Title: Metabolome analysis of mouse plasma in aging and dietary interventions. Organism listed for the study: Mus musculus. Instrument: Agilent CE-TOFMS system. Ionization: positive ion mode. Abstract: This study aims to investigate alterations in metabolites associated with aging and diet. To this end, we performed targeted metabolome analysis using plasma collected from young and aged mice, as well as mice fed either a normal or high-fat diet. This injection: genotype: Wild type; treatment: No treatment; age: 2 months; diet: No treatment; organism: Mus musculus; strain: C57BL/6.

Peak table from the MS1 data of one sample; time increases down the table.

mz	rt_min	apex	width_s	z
66.756	29.60	3.9e3	6	-
87.080	29.61	2.7e3	45	-
425.213	29.62	6.7e3	21	-
107.069	29.62	4.0e3	14	-
66.343	29.64	6.7e3	5	-
66.898	29.64	3.5e3	5	-
66.465	29.65	5.5e3	3	-
162.995	29.65	3.8e3	9	-
297.239	29.65	2.8e3	3	-
66.300	29.67	6.9e3	7	-
66.488	29.67	5.5e3	5	-
97.202	29.67	2.7e3	5	-
116.996	29.69	5.4e3	9	-
68.022	29.69	3.9e3	4	-
135.027	29.69	2.9e3	6	-
134.997	29.70	5.6e3	17	-
64.017	29.70	3.9e3	28	-
93.051	29.70	2.9e3	11	-
107.073	29.72	3.6e3	5	-
66.460	29.74	5.6e3	6	-
457.353	29.74	3.3e3	95	-
64.019	29.76	3.9e3	17	-
67.328	29.76	2.8e3	7	-
165.063	29.77	4.7e3	13	-
182.033	29.78	3.1e3	17	-
162.991	29.79	5.0e3	45	-
68.019	29.80	3.9e3	6	-
125.039	29.81	2.9e3	66	-
67.026	29.84	3.3e3	4	-
68.997	29.85	5.6e3	7	-
66.643	29.85	4.7e3	7	-
68.023	29.85	3.9e3	6	-
66.465	29.86	5.4e3	7	-
55.037	29.87	1.1e4	23	-
66.446	29.87	5.5e3	7	-
93.052	29.87	2.7e3	11	-
65.968	29.89	9.4e3	4	-
107.073	29.89	3.4e3	9	-
51.105	29.89	2.6e3	38	-
67.238	29.91	2.8e3	4	-
65.935	29.94	9.9e3	5	-
134.997	29.94	4.9e3	11	-
66.709	29.94	4.2e3	4	-
67.181	29.95	3.3e3	7	-
297.239	29.96	2.8e3	16	-
66.681	29.97	4.4e3	9	-
68.021	29.97	3.9e3	11	-
66.024	29.98	8.9e3	5	-
425.213	29.98	6.6e3	25	-
107.069	29.98	4.1e3	13	-
67.266	29.99	2.8e3	6	-
68.075	29.99	2.6e3	3	-
66.822	30.00	3.7e3	5	-
151.095	30.01	4.2e3	6	-
66.954	30.05	3.3e3	7	-
66.474	30.06	5.3e3	5	-
297.245	30.07	2.7e3	14	-
65.991	30.09	9.2e3	7	-
107.072	30.09	3.9e3	7	-
65.944	30.10	9.6e3	4	-
151.095	30.10	3.7e3	7	-
66.296	30.12	7.1e3	5	-
65.911	30.14	1.0e4	7	-
153.030	30.14	6.9e3	31	-
182.038	30.16	2.8e3	21	-
67.285	30.18	2.7e3	6	-
297.239	30.19	2.9e3	8	-
67.171	30.20	3.4e3	5	-
153.035	30.22	6.0e3	5	-
68.997	30.22	5.7e3	39	-
66.587	30.24	5.1e3	5	-
151.089	30.26	4.3e3	24	-
66.832	30.26	4.1e3	8	-
425.213	30.29	6.6e3	9	-
66.399	30.29	5.9e3	9	-
66.615	30.30	4.7e3	7	-
67.002	30.31	3.1e3	5	-
116.986	30.36	4.9e3	12	-
68.077	30.37	2.7e3	7	-
134.997	30.38	5.9e3	28	-
68.020	30.39	4.2e3	17	-
83.149	30.39	2.8e3	9	-
425.220	30.40	6.6e3	5	-
297.239	30.40	2.9e3	16	-
107.073	30.41	3.9e3	17	-
66.181	30.45	1.3e4	4	-
55.037	30.45	1.1e4	32	-
125.039	30.45	3.0e3	223	-
425.213	30.46	6.2e3	5	-
65.921	30.47	1.0e4	3	-
64.017	30.47	3.9e3	71	-
66.230	30.48	8.2e3	5	-
66.479	30.48	5.5e3	11	-
67.280	30.49	2.9e3	5	-
66.578	30.50	4.9e3	5	-
66.728	30.52	4.0e3	6	-
116.986	30.55	4.5e3	7	-
87.080	30.55	2.7e3	107	-
65.911	30.57	1.0e4	5	-
151.095	30.58	3.8e3	6	-
219.055	30.60	7.0e3	192	-
162.991	30.60	6.1e3	53	-
165.063	30.60	4.8e3	82	-
133.035	30.61	1.0e4	1320	-
66.253	30.61	8.0e3	4	-
165.013	30.61	2.7e3	19	-
153.030	30.62	6.9e3	59	-
66.427	30.62	5.7e3	6	-
66.380	30.64	6.3e3	5	-
68.072	30.65	2.8e3	11	-
66.992	30.68	3.3e3	7	-
425.219	30.70	6.6e3	7	-
68.023	30.70	3.9e3	11	-
197.224	30.70	2.7e3	13	-
151.095	30.72	4.0e3	9	-
65.846	30.75	1.2e4	7	-
68.019	30.75	4.1e3	14	-
87.077	30.75	2.9e3	5	-
93.052	30.75	2.7e3	59	-
165.003	30.76	2.6e3	9	-
66.253	30.77	7.5e3	5	-
182.033	30.78	3.1e3	61	-
67.219	30.79	3.2e3	7	-
66.860	30.82	3.7e3	6	-
66.160	30.85	1.3e4	7	-
66.789	30.87	3.8e3	6	-
68.998	30.88	5.4e3	20	-
297.245	30.89	2.8e3	19	-
457.353	30.91	2.9e3	6	-
116.996	30.92	4.9e3	11	-
107.073	30.93	3.8e3	48	-
66.959	30.97	3.3e3	5	-
377.330	30.98	3.3e3	106	-
66.343	30.99	6.5e3	6	-
66.427	31.00	5.9e3	6	-
297.239	31.00	2.9e3	8	-
66.277	31.02	7.2e3	6	-
151.089	31.02	4.1e3	9	-
135.002	31.04	5.2e3	3	-
55.037	31.05	1.1e4	21	-
165.013	31.05	2.7e3	16	-
66.024	31.06	8.8e3	6	-
66.479	31.06	5.6e3	4	-
425.213	31.07	6.6e3	15	-
457.346	31.08	2.7e3	5	-
135.023	31.09	2.7e3	6	-
65.864	31.10	1.1e4	5	-
66.855	31.11	3.5e3	5	-
67.370	31.11	2.6e3	3	-
68.076	31.12	2.7e3	9	-
83.149	31.14	2.7e3	15	-
66.371	31.18	6.3e3	5	-
68.072	31.18	2.8e3	13	-
68.021	31.19	4.4e3	14	-
67.171	31.19	3.4e3	4	-
66.936	31.20	3.1e3	6	-
66.253	31.21	8.8e3	17	-
83.149	31.23	2.9e3	33	-
93.049	31.25	2.8e3	9	-
151.095	31.26	3.9e3	10	-
66.352	31.28	6.2e3	5	-
55.037	31.29	1.1e4	12	-
66.592	31.29	4.8e3	6	-
116.986	31.32	5.1e3	7	-
116.996	31.34	5.4e3	10	-
182.038	31.36	2.7e3	7	-
66.230	31.37	8.1e3	4	-
297.239	31.37	2.7e3	8	-
65.925	31.38	9.9e3	5	-
107.069	31.38	4.0e3	6	-
64.980	31.38	2.9e3	4	-
425.220	31.40	6.7e3	13	-
66.531	31.42	5.1e3	10	-
151.095	31.43	3.9e3	31	-
134.997	31.46	5.9e3	37	-
162.991	31.46	5.1e3	26	-
64.017	31.46	4.0e3	51	-
425.213	31.49	6.6e3	8	-
66.389	31.49	6.2e3	3	-
66.719	31.49	4.1e3	5	-
65.921	31.50	1.0e4	4	-
66.940	31.50	3.3e3	3	-
153.030	31.52	6.4e3	8	-
135.027	31.52	2.7e3	11	-
66.625	31.54	4.5e3	4	-
68.076	31.58	2.8e3	7	-
425.219	31.59	6.7e3	10	1
153.034	31.59	5.8e3	3	-
107.073	31.60	3.7e3	9	-
107.069	31.61	4.0e3	11	-
68.019	31.62	3.9e3	5	-
425.213	31.67	6.6e3	5	-
66.230	31.68	8.2e3	22	-
162.995	31.70	3.8e3	4	-
297.239	31.70	2.8e3	14	-
66.648	31.71	4.3e3	5	-
97.171	31.73	6.3e3	153	-
107.073	31.73	3.8e3	9	-
135.027	31.73	2.8e3	5	-
65.958	31.75	9.3e3	6	-
